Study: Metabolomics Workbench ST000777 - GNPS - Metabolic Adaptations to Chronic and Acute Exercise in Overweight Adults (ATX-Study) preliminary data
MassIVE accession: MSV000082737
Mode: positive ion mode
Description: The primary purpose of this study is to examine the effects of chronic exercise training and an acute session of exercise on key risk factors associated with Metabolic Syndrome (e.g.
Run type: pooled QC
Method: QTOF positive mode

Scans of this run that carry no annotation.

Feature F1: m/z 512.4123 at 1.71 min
# low (up to 10%)
89.0631 / 102.1227 / 124.9961 / 133.0830 / 177.1100 / 185.0825 / 186.0771 / 213.2094 / 221.1359 / 257.2476 / 265.1686 / 494.3514
# mid (10 to 30%)
184.0725 / 327.2019 / 495.3888
# top (over 70%)
512.4158

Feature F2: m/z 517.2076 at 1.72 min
# low (up to 10%)
209.1157 / 500.3903
# top (over 70%)
517.2086

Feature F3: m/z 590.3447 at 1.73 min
# low (up to 10%)
133.0895 / 343.3279 / 493.4002 / 530.1904 / 532.3192 / 532.3372
# mid (10 to 30%)
88.1137 / 510.4341
# top (over 70%)
590.3434

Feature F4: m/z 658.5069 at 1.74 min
# low (up to 10%)
89.0601 / 102.1263 / 133.0924 / 183.2147 / 554.1931 / 641.4676
# top (over 70%)
658.5052

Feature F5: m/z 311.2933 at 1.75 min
# low (up to 10%)
77.0369 / 117.0134 / 149.1339 / 294.2057
# top (over 70%)
311.2915

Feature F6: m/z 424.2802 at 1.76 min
# low (up to 10%)
89.0577 / 133.0859 / 155.0101 / 215.9878 / 304.0331 / 382.2565
# mid (10 to 30%)
239.1499
# high (30 to 70%)
407.2535 / 424.2795
# top (over 70%)
407.3394

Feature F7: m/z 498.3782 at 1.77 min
# low (up to 10%)
88.1117 / 186.0728 / 344.9217 / 344.9395
# mid (10 to 30%)
316.9111 / 385.0060 / 399.2502 / 463.0964
# top (over 70%)
372.9709

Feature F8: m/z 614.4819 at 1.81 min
# low (up to 10%)
59.0647 / 177.1095 / 288.0463 / 327.2802 / 495.1382 / 516.3624 / 552.3011
# mid (10 to 30%)
451.2149 / 496.1620 / 554.3311 / 597.4519
# high (30 to 70%)
473.2631 / 555.1658
# top (over 70%)
532.3345 / 614.4813

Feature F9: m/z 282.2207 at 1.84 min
# low (up to 10%)
101.9498 / 133.0835 / 222.0419 / 224.0888 / 224.1426 / 265.1231
# mid (10 to 30%)
73.0307 / 87.0458 / 101.9700 / 131.0358 / 148.1135 / 162.0047 / 162.0286 / 180.9787 / 219.1152 / 219.1306 / 265.1644
# top (over 70%)
282.2209

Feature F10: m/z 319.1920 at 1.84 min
# low (up to 10%)
98.9751 / 151.0984 / 200.9727 / 257.1371
# mid (10 to 30%)
196.9393 / 258.9680 / 259.0589
# high (30 to 70%)
214.9518
# top (over 70%)
319.1921

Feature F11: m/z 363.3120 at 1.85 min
# low (up to 10%)
185.0529
# mid (10 to 30%)
242.9464 / 258.9703 / 262.0982 / 302.9498 / 303.2152
# high (30 to 70%)
242.9841
# top (over 70%)
251.0469 / 363.3095

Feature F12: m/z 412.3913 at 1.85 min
# low (up to 10%)
88.1109 / 141.1278
# mid (10 to 30%)
59.0617 / 377.2530
# high (30 to 70%)
395.2516
# top (over 70%)
100.1131 / 412.3903
